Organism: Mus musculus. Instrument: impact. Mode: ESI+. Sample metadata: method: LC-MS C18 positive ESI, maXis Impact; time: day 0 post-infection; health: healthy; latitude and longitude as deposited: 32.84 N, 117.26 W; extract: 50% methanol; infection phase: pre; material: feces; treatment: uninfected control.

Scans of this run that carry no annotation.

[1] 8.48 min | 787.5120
ProductMz	Intensity (%)
87.0496	3
99.0847	3
117.0950	8
157.1069	2
175.1378	6
186.1278	4
233.1785	3
389.2515	3
447.2928	3
449.2373	3
623.3624	2
681.4043	4
739.4500	4
787.5138	100

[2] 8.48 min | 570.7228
ProductMz	Intensity (%)
117.0959	71
313.2044	72
331.2122	75
389.2487	100
393.2116	46
429.2808	45
440.2730	42
447.2949	88
451.2577	47
498.3052	37
505.3366	56
509.2913	51
567.3397	52
567.8655	35

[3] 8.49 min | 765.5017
ProductMz	Intensity (%)
99.0854	2
103.0423	2
117.0935	4
175.1368	5
186.1277	3
233.1769	3
347.1732	3
389.2536	3
405.2121	3
447.2930	3
579.3334	2
637.3775	3
695.4231	4
765.5016	100

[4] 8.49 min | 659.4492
ProductMz	Intensity (%)
117.0577	63
117.0963	95
133.0897	47
157.1259	55
175.1377	100
177.1167	76
233.1770	68
389.2248	52
389.2547	53
447.2567	56
505.2991	37
563.3337	58
656.4290	81
657.4556	51

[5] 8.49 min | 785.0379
ProductMz	Intensity (%)
99.0853	43
115.0796	47
117.0958	89
157.1261	40
175.1368	91
186.1280	35
233.1795	57
313.2028	36
389.2505	35
681.4042	40
739.4510	43
781.0209	36
781.5253	100
782.0256	41

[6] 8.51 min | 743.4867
ProductMz	Intensity (%)
99.0847	3
103.0448	3
117.0962	6
157.1083	3
175.1369	5
233.1776	3
389.2538	4
447.2961	3
505.3383	3
535.3080	2
593.3566	3
651.3914	3
709.4380	3
743.4886	100

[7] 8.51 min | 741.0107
ProductMz	Intensity (%)
87.0502	28
103.0441	30
115.0808	33
117.0947	100
157.1091	39
157.1263	42
175.1376	82
186.1287	45
233.1793	51
389.2491	35
447.2970	34
651.3938	33
737.4911	49
738.4902	28

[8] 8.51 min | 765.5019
ProductMz	Intensity (%)
99.0866	3
103.0442	4
117.0958	6
175.1368	5
186.1288	3
233.1784	4
389.2559	3
405.2126	3
447.2954	3
505.3366	2
637.3716	2
695.4249	4
753.4711	3
765.5016	100

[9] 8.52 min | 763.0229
ProductMz	Intensity (%)
87.0493	40
99.0852	40
117.0955	74
157.1089	40
157.1248	41
175.1369	100
233.1788	63
389.2555	37
447.2951	40
579.3398	29
637.3828	45
695.4189	37
759.5079	75
760.0142	29

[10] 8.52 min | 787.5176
ProductMz	Intensity (%)
99.0851	3
115.0798	4
117.0963	9
157.1087	4
157.1262	5
175.1365	8
186.1268	4
233.1782	5
389.2517	6
447.2962	4
505.3374	3
623.3600	3
739.4479	3
787.5142	100

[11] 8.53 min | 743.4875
ProductMz	Intensity (%)
103.0429	3
117.0952	7
157.1076	3
175.1360	4
186.1264	3
233.1794	3
313.1980	3
389.2499	4
419.2296	3
447.2983	3
535.3083	3
593.3544	4
709.4397	3
743.4875	100

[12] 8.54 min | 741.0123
ProductMz	Intensity (%)
115.0798	30
117.0952	100
175.1373	79
186.1293	46
233.1764	47
389.2526	32
419.2265	32
447.2952	45
477.2706	33
505.3348	34
563.3789	37
593.3511	39
651.3994	39
737.4951	52

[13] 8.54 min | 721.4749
ProductMz	Intensity (%)
115.0804	2
117.0956	8
157.1080	3
157.1253	2
175.1367	5
233.1781	4
375.2029	2
389.2525	2
433.2481	3
447.2943	3
491.2862	3
607.3641	2
665.4103	3
721.4736	100

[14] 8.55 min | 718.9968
ProductMz	Intensity (%)
103.0446	40
117.0963	100
157.1078	46
157.1251	33
175.1360	71
186.1269	63
233.1766	57
389.2568	43
447.2943	38
491.2874	33
549.3184	31
607.3678	40
665.4132	33
715.4775	65

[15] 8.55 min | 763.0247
ProductMz	Intensity (%)
99.0858	14
103.0436	19
117.0955	56
157.1262	16
175.1374	39
233.1786	23
447.3001	17
579.3352	15
637.3789	23
695.4183	14
753.4625	17
759.0110	32
759.5119	100
760.0162	54

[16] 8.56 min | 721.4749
ProductMz	Intensity (%)
117.0950	5
157.1084	3
175.1356	4
186.1277	3
233.1778	2
313.2002	3
375.1983	2
389.2518	3
433.2420	3
447.2948	2
549.3259	3
607.3633	2
665.4062	3
721.4742	100

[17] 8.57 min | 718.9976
ProductMz	Intensity (%)
103.0437	48
117.0953	100
157.1271	48
175.1367	94
186.1266	32
233.1761	49
375.2007	42
389.2548	41
433.2417	33
491.2823	48
549.3281	41
607.3686	41
665.4111	44
715.4803	44

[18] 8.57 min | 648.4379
ProductMz	Intensity (%)
117.0959	52
166.0954	23
175.1392	41
233.1791	29
389.2534	35
447.2974	27
505.3351	23
519.3171	24
563.3740	21
591.0533	26
612.4134	100
612.9182	73
645.4720	48
646.4692	25

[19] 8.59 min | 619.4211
ProductMz	Intensity (%)
99.0838	31
117.0947	100
133.0902	31
175.1371	59
233.1778	29
331.2123	33
389.2545	61
447.2932	84
481.2660	32
505.3312	62
539.3074	36
563.3766	36
597.3520	43
616.3970	35

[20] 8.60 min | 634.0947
ProductMz	Intensity (%)
87.0491	33
117.0951	100
133.0893	51
175.1369	75
233.1762	51
313.1999	43
331.2112	55
389.2520	92
447.2939	90
448.2970	33
477.2928	34
505.3375	70
563.3832	55
621.4243	36

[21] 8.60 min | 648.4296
ProductMz	Intensity (%)
117.0942	14
175.1374	8
371.2427	5
447.2971	6
461.2717	5
505.3400	6
612.4157	31
612.9189	24
613.4179	10
645.0687	6
645.4211	15
645.7446	7
646.4210	7
648.4266	100

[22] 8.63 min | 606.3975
ProductMz	Intensity (%)
117.0954	17
175.1355	7
233.1795	5
313.2013	7
331.2111	5
389.2537	11
447.2957	9
462.2876	5
505.3342	13
553.3163	7
563.3776	5
603.4117	8
604.3880	5
606.3981	100

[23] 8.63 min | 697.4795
ProductMz	Intensity (%)
99.0857	36
117.0964	75
157.1268	43
175.1363	100
233.1788	42
389.2168	46
389.2528	45
447.2548	44
447.2896	37
563.3453	45
621.3866	51
670.4619	38
670.9582	38
679.4244	44

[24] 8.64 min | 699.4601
ProductMz	Intensity (%)
117.0584	3
117.0949	6
175.1363	4
233.1777	3
389.2172	3
389.2502	3
447.2603	4
447.2945	3
505.3017	2
563.3448	3
621.3867	2
670.9592	2
679.4261	3
699.4597	100

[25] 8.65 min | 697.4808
ProductMz	Intensity (%)
115.0792	34
117.0589	30
117.0953	100
157.1278	48
175.1360	71
233.1771	42
389.2183	37
389.2515	43
447.2652	33
505.3028	33
563.3453	51
670.4583	39
670.9684	31
679.4276	32

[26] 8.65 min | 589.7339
ProductMz	Intensity (%)
115.0794	40
117.0955	98
157.1267	37
175.1382	45
233.1778	49
313.1979	43
331.2093	48
371.2375	41
389.2520	85
447.2932	100
451.2513	39
505.3357	51
563.3748	41
567.3350	50

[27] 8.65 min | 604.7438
ProductMz	Intensity (%)
115.0803	35
117.0952	64
133.0885	33
175.1364	51
177.1155	41
331.2063	28
371.2418	32
389.2525	100
404.2383	37
437.2335	49
447.2921	77
505.3344	44
553.3171	35
563.3753	38

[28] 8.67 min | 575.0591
ProductMz	Intensity (%)
115.0790	33
117.0953	94
133.0889	46
175.1372	66
233.1798	31
313.2041	37
331.2119	45
349.1827	33
389.2501	96
447.2918	100
465.2625	30
505.3275	68
523.3118	30
563.3719	38

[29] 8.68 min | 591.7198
ProductMz	Intensity (%)
117.0947	12
175.1373	11
233.1761	6
313.2005	7
331.2127	8
389.2514	13
393.2155	6
447.2963	12
448.2961	7
505.3307	8
509.2985	7
563.3754	9
567.3314	7
591.7203	100

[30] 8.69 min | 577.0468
ProductMz	Intensity (%)
117.0939	9
133.0896	5
175.1352	4
313.1965	8
331.2077	6
349.1855	7
371.2413	4
389.2484	16
407.2273	5
418.2557	4
447.2908	18
505.3281	10
563.3792	5
577.0446	100

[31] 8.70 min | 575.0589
ProductMz	Intensity (%)
117.0938	72
133.0910	31
175.1358	78
313.1998	46
349.1860	63
360.2113	35
389.2531	100
407.2270	38
447.2935	90
465.2672	32
505.3299	62
523.3193	32
534.3421	36
563.3765	62

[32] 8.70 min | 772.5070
ProductMz	Intensity (%)
103.0441	3
117.0954	7
157.1070	3
175.1370	4
186.1262	3
233.1782	4
389.2518	3
447.2922	4
505.3369	2
563.3792	2
651.3934	3
709.4329	4
767.4727	3
772.5061	100

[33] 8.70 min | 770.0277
ProductMz	Intensity (%)
99.0848	28
103.0435	28
115.0798	30
117.0951	100
175.1364	64
215.1468	27
233.1764	36
389.2531	48
419.2278	31
447.2920	30
651.3915	31
709.4318	38
766.5112	28
767.4788	42

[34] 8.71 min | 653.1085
ProductMz	Intensity (%)
99.0841	28
115.0793	38
117.0959	100
133.0893	75
175.1360	40
177.1147	31
389.2462	33
447.2886	54
505.3347	39
649.4161	32
649.7548	39
650.0812	85
650.4223	54
651.4117	30

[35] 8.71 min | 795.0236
ProductMz	Intensity (%)
99.0843	4
117.0945	11
157.1240	5
175.1371	8
186.1259	4
233.1763	4
313.2000	3
389.2519	6
405.2098	4
447.2945	5
637.3817	4
695.4160	4
753.4601	4
795.0193	100

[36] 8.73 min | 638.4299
ProductMz	Intensity (%)
87.0501	27
89.0646	53
117.0959	100
133.0890	60
144.0786	35
157.1265	30
175.1371	63
389.2532	36
447.2906	44
563.3699	29
621.4200	28
635.4143	80
635.7501	29
636.0803	29

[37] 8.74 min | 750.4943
ProductMz	Intensity (%)
117.0954	7
175.1375	4
186.1269	3
233.1803	3
389.2488	4
447.2969	4
491.2831	3
505.3364	3
665.4069	3
747.4828	11
747.8217	10
748.1530	8
748.4853	5
750.4937	100

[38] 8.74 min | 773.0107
ProductMz	Intensity (%)
117.0950	11
157.1070	3
157.1263	5
175.1361	7
186.1266	5
233.1792	4
389.2499	4
447.2927	6
535.3143	3
651.3911	4
709.4335	5
767.4823	5
771.4946	4
773.0076	100

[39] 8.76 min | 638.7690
ProductMz	Intensity (%)
89.0642	65
117.0957	100
133.0880	37
157.1274	43
175.1371	61
313.2005	46
331.2110	32
389.2532	53
447.2946	85
505.3358	66
563.3795	43
597.3460	33
635.4119	43
636.0685	30

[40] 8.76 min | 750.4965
ProductMz	Intensity (%)
117.0945	5
175.1372	5
186.1284	3
233.1778	3
389.2498	3
447.2952	4
549.3263	3
665.4138	3
723.4485	4
747.4846	10
747.8201	11
748.1537	11
748.4988	3
750.4941	100

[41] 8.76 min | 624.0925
ProductMz	Intensity (%)
115.0790	38
117.0954	91
133.0898	60
175.1355	100
177.1177	40
331.2113	60
389.2499	63
437.2390	45
447.2936	85
505.3364	55
563.3799	37
621.0740	70
621.4173	63
622.0279	77

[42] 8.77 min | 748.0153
ProductMz	Intensity (%)
99.0849	43
117.0953	62
157.1264	33
175.1363	41
233.1761	32
389.2541	39
433.2427	30
491.2846	30
744.5084	64
744.8484	100
745.0143	35
745.1799	92
745.5167	84
745.8450	27

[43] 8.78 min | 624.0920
ProductMz	Intensity (%)
89.0630	46
99.0850	38
117.0952	100
133.0887	42
157.1262	48
175.1358	66
389.2555	85
447.2907	80
505.3333	85
553.3169	39
563.3753	67
621.0656	45
621.4150	78
622.0301	89

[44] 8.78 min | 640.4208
ProductMz	Intensity (%)
117.0958	12
133.0904	6
175.1364	9
233.1772	6
331.2120	7
389.2523	12
397.2351	5
447.2916	11
505.3326	10
563.3792	7
597.3500	5
621.4153	5
637.4106	6
640.4200	100

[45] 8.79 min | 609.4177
ProductMz	Intensity (%)
99.0833	29
103.0445	31
117.0955	100
133.0886	62
175.1363	51
233.1799	31
313.2015	56
389.2516	68
447.2898	50
505.3346	53
563.3835	29
567.3287	29
606.0548	35
606.3992	78

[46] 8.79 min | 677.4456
ProductMz	Intensity (%)
117.0954	9
175.1367	14
389.2594	6
461.2736	6
519.3173	6
621.4218	5
641.4409	26
641.9393	19
642.4415	8
654.7630	7
674.1075	7
674.4432	13
674.7728	7
677.4464	100

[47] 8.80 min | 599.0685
ProductMz	Intensity (%)
117.0959	18
175.1384	8
313.1990	9
331.2124	7
389.2509	15
447.2938	12
505.3333	12
563.3770	9
595.3312	7
596.0595	95
596.3928	100
596.7288	68
597.0650	24
597.3965	7

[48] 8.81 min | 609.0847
ProductMz	Intensity (%)
115.0790	34
117.0953	72
133.0898	47
175.1371	47
177.1161	33
233.1779	30
331.2064	41
389.2534	63
393.2097	38
447.2948	100
505.3341	59
563.3707	41
567.3401	39
606.0612	50

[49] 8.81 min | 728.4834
ProductMz	Intensity (%)
117.0953	6
157.1073	4
157.1273	3
175.1367	6
233.1784	4
389.2549	4
447.2653	3
447.2915	5
505.2992	3
505.3393	3
563.3463	3
621.3791	3
679.4285	3
728.4814	100

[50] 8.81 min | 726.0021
ProductMz	Intensity (%)
117.0961	100
157.1071	38
175.1378	75
186.1275	47
233.1784	55
389.2165	35
447.2574	52
447.2928	63
505.3221	41
563.3505	34
563.3701	33
621.3853	42
679.4259	57
722.4879	42

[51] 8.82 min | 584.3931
ProductMz	Intensity (%)
81.0368	10
117.0964	23
175.1391	12
233.1796	10
313.2029	12
331.2086	8
389.2524	21
447.2899	17
505.3364	16
581.3802	100
581.7147	77
582.0532	46
582.3731	71
582.8685	31

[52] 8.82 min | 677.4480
ProductMz	Intensity (%)
117.0958	16
133.0910	10
157.1245	8
175.1376	9
389.2471	8
641.4372	30
641.9409	22
642.4391	9
674.1098	57
674.4425	100
674.7750	44
675.1098	23
675.4504	25
677.4467	98

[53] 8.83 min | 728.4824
ProductMz	Intensity (%)
117.0584	3
117.0953	7
157.1070	3
175.1369	5
233.1783	3
306.2824	3
389.2160	3
389.2503	4
447.2611	3
447.2910	5
621.3831	2
679.4232	3
699.4733	3
728.4803	100

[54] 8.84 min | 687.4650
ProductMz	Intensity (%)
89.0662	54
99.0862	42
117.0954	100
133.0893	93
157.1242	32
166.0974	32
175.1372	79
177.1156	57
421.2413	32
451.2480	33
491.3226	33
629.7632	33
639.3920	36
684.4395	61

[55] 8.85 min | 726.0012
ProductMz	Intensity (%)
115.0795	43
117.0582	38
117.0948	100
157.1249	33
175.1368	61
233.1784	46
389.2533	37
447.2892	46
563.3398	43
563.3774	35
621.3760	32
703.7975	35
722.5007	86
722.9948	47

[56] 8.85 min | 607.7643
ProductMz	Intensity (%)
87.0495	41
117.0951	85
175.1358	66
313.2017	41
331.2110	39
389.2507	95
393.2104	52
447.2947	100
505.3358	91
563.3809	43
567.3347	41
605.3918	85
605.7252	72
606.0597	45

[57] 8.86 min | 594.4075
ProductMz	Intensity (%)
115.0794	37
117.0942	74
133.0905	46
313.2006	38
349.1826	53
389.2500	76
407.2260	40
418.2550	40
429.2864	36
447.2934	100
505.3325	80
563.3701	46
581.3531	41
592.3831	42

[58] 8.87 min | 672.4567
ProductMz	Intensity (%)
89.0647	6
117.0950	14
133.0889	8
157.1260	4
175.1371	9
177.1162	5
447.2895	3
449.2741	3
593.3959	3
669.4442	20
669.7742	3
669.9494	12
670.1075	3
670.4563	100

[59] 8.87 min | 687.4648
ProductMz	Intensity (%)
87.0501	37
99.0843	58
115.0797	46
117.0943	93
133.0893	100
157.1271	46
175.1368	73
177.1161	41
233.1787	62
389.2519	80
447.2951	52
505.3313	45
679.4595	40
681.4320	40

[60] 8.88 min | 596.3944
ProductMz	Intensity (%)
115.0797	5
117.0950	14
157.1274	5
175.1359	7
331.2058	7
349.1862	7
389.2507	14
447.2935	13
476.2996	6
505.3333	13
523.3089	5
563.3652	11
581.3467	5
596.3936	100

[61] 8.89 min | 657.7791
ProductMz	Intensity (%)
89.0659	55
115.0798	55
117.0964	90
133.0909	100
157.1256	43
175.1358	64
177.1179	52
233.1778	39
389.2520	54
477.3022	38
505.3318	39
654.7547	71
655.0916	72
655.4450	47

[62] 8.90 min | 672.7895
ProductMz	Intensity (%)
117.0948	16
133.0896	12
144.0820	6
175.1355	9
389.2489	8
447.2921	10
505.3342	6
506.3106	5
563.3797	7
669.4442	17
669.7647	8
669.9501	9
670.4559	100
670.9600	85

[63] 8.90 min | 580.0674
ProductMz	Intensity (%)
81.0356	23
89.0649	26
99.0853	31
117.0950	63
133.0895	25
157.1258	36
331.2112	38
363.2014	26
389.2491	100
447.2919	80
454.2865	31
505.3361	75
537.3242	25
563.3774	54

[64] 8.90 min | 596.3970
ProductMz	Intensity (%)
115.0793	7
117.0964	15
175.1384	6
313.1966	8
331.2090	7
349.1856	6
389.2555	13
407.2260	7
447.2920	16
505.3298	10
506.3431	5
563.3746	12
581.3487	5
596.3925	100

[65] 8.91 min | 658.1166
ProductMz	Intensity (%)
87.0502	43
89.0659	54
99.0853	44
115.0796	47
117.0967	89
133.0901	100
175.1368	76
389.2536	58
447.2941	63
463.2879	51
505.3351	46
563.3784	49
655.0952	54
655.4276	44

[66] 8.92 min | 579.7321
ProductMz	Intensity (%)
81.0374	38
87.0466	38
117.0948	90
133.0906	48
175.1363	100
313.1971	38
371.2418	44
389.2540	97
447.2943	83
448.2999	36
505.3381	41
563.3758	51
576.3776	57
576.7001	94

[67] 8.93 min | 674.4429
ProductMz	Intensity (%)
117.0958	19
133.0902	7
175.1358	11
313.2008	6
389.2519	7
447.2937	11
505.3418	6
563.3768	6
621.4173	9
641.3771	6
670.9596	24
671.4584	18
672.4050	6
674.4426	100

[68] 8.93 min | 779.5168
ProductMz	Intensity (%)
115.0807	3
117.0958	8
175.1357	6
186.1284	4
313.2014	3
389.2542	5
433.2423	3
447.2964	5
491.2880	3
505.3378	4
563.3776	4
665.4153	3
723.4667	3
779.5179	100

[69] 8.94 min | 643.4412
ProductMz	Intensity (%)
87.0497	41
89.0655	56
117.0957	100
133.0904	51
144.0807	47
175.1368	75
233.1788	54
389.2558	66
447.2946	70
505.3364	73
563.3804	46
640.0813	54
640.4106	59
640.7560	57

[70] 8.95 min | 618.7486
ProductMz	Intensity (%)
99.0870	9
115.0795	8
117.0952	29
175.1359	16
233.1752	8
363.1672	9
389.2523	19
447.2926	15
505.3315	15
563.3802	9
615.4079	75
615.7416	100
616.0741	76
616.4080	28

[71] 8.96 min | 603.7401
ProductMz	Intensity (%)
87.0500	54
117.0953	94
157.1271	36
175.1378	50
331.2132	38
389.2533	64
403.2312	34
447.2944	85
505.3341	82
563.3737	39
600.7286	96
601.0599	100
601.4037	74
601.7332	46

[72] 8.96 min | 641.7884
ProductMz	Intensity (%)
117.0950	89
133.0907	69
175.1374	100
177.1161	58
233.1766	45
389.2581	51
433.2666	47
447.2951	72
505.3340	82
611.3590	46
621.4164	63
639.3959	52
639.7456	47
640.0832	62

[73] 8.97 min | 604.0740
ProductMz	Intensity (%)
87.0495	21
117.0950	32
175.1375	41
233.1759	19
377.1795	16
389.2545	23
447.2915	33
505.3373	34
551.3063	19
563.3727	17
600.7308	100
601.0670	80
601.3994	59
601.7281	18

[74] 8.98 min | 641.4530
ProductMz	Intensity (%)
87.0495	36
99.0850	36
117.0957	77
133.0892	52
175.1370	90
177.1150	35
389.2545	82
437.2365	39
447.2934	89
505.3384	73
563.3752	50
621.4150	35
639.4111	100
639.7458	86

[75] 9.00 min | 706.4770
ProductMz	Intensity (%)
89.0652	21
99.0853	15
115.0798	11
117.0957	27
133.0904	31
157.1260	13
175.1366	25
177.1163	17
233.1776	11
670.4581	29
670.9575	15
703.4586	14
703.7911	11
706.4675	100

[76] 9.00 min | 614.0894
ProductMz	Intensity (%)
117.0956	63
175.1375	33
331.2076	26
349.1859	25
371.2452	29
389.2512	56
447.2913	52
505.3326	52
563.3770	36
610.7281	28
611.0669	31
611.3916	100
611.8914	95
612.3923	47

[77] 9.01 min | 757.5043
ProductMz	Intensity (%)
117.0592	3
117.0956	10
157.1065	4
157.1275	4
175.1362	5
186.1281	4
233.1780	5
389.2523	5
447.2562	4
447.2923	6
505.3329	6
563.3690	4
737.4705	5
757.5033	100

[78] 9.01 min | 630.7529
ProductMz	Intensity (%)
117.0959	18
175.1375	14
223.0665	18
225.0475	12
285.0130	13
299.0635	14
355.0716	30
356.0720	12
389.2528	20
447.2955	17
505.3389	16
563.3790	14
625.3792	12
630.7507	100

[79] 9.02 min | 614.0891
ProductMz	Intensity (%)
115.0809	42
117.0950	85
175.1353	58
313.1992	39
389.2527	71
407.2283	38
447.2917	86
505.3349	69
563.3785	55
581.3513	31
611.0643	41
611.3884	100
611.8896	49
612.3957	37

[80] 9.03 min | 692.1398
ProductMz	Intensity (%)
87.0485	32
99.0849	32
115.0803	48
117.0953	100
133.0908	58
157.1260	35
175.1365	71
389.2496	36
447.2932	44
505.3324	59
563.3712	39
621.4160	33
689.1256	42
689.4500	44

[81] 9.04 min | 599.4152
ProductMz	Intensity (%)
87.0490	40
99.0858	37
117.0941	78
133.0893	50
175.1363	69
233.1786	41
389.2496	95
447.2927	100
505.3342	76
537.3253	41
563.3733	44
595.3649	40
596.0594	43
596.3918	51

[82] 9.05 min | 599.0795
ProductMz	Intensity (%)
81.0368	36
87.0485	37
115.0801	44
117.0962	69
175.1360	74
177.1158	34
331.2088	43
389.2519	100
425.2612	41
447.2937	100
505.3342	65
563.3743	62
595.3673	40
596.3843	41

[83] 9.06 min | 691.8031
ProductMz	Intensity (%)
89.0640	47
99.0852	39
115.0798	65
117.0947	100
133.0902	70
157.1255	45
175.1366	72
177.1159	38
233.1784	40
389.2509	46
447.2959	67
505.3292	47
688.4439	41
688.7793	40

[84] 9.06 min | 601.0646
ProductMz	Intensity (%)
117.0952	7
133.0898	7
175.1370	6
313.2027	5
331.2083	5
363.1999	6
389.2496	14
396.2419	4
425.2635	6
447.2929	14
505.3356	8
563.3763	6
595.3675	5
601.0653	100

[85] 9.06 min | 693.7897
ProductMz	Intensity (%)
87.0489	6
89.0641	6
115.0786	7
117.0947	13
133.0899	8
157.1264	6
175.1365	11
177.1154	6
389.2541	9
447.2931	11
505.3343	11
563.3719	6
692.0855	6
693.7894	100

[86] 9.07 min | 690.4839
ProductMz	Intensity (%)
99.0853	44
115.0787	55
117.0952	100
133.0902	78
175.1365	90
389.2506	81
447.2937	57
563.3799	45
621.4163	46
664.4398	51
664.7716	45
688.1141	58
688.4523	58
688.7764	96

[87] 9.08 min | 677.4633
ProductMz	Intensity (%)
87.0499	33
89.0645	58
99.0849	41
115.0787	32
117.0953	100
133.0895	63
157.1251	37
175.1371	54
177.1153	39
233.1771	29
313.1990	33
563.3796	31
674.1074	40
674.4398	61

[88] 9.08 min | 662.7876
ProductMz	Intensity (%)
87.0485	33
89.0637	46
115.0797	34
117.0958	100
133.0896	73
157.1258	46
175.1361	60
177.1165	32
377.2158	38
389.2527	37
447.2958	39
659.4334	89
659.7654	100
660.0993	61

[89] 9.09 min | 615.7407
ProductMz	Intensity (%)
87.0489	6
89.0628	5
117.0959	16
175.1355	12
313.2020	7
331.2107	7
349.1859	9
389.2473	19
447.2923	19
448.2970	5
505.3301	16
563.3672	11
581.3448	8
615.7387	100

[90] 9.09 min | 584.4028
ProductMz	Intensity (%)
117.0934	79
151.0885	40
175.1345	42
233.1785	39
331.2118	35
374.2285	36
377.2113	42
389.2495	100
435.2572	35
447.2917	93
493.2953	37
505.3335	75
563.3723	55
582.3660	73

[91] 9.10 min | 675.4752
ProductMz	Intensity (%)
89.0655	33
99.0862	37
117.0950	100
133.0902	83
175.1361	57
177.1155	40
389.2489	35
447.2909	54
505.3334	39
649.4241	38
655.3952	35
672.7381	42
673.4275	45
673.7648	62
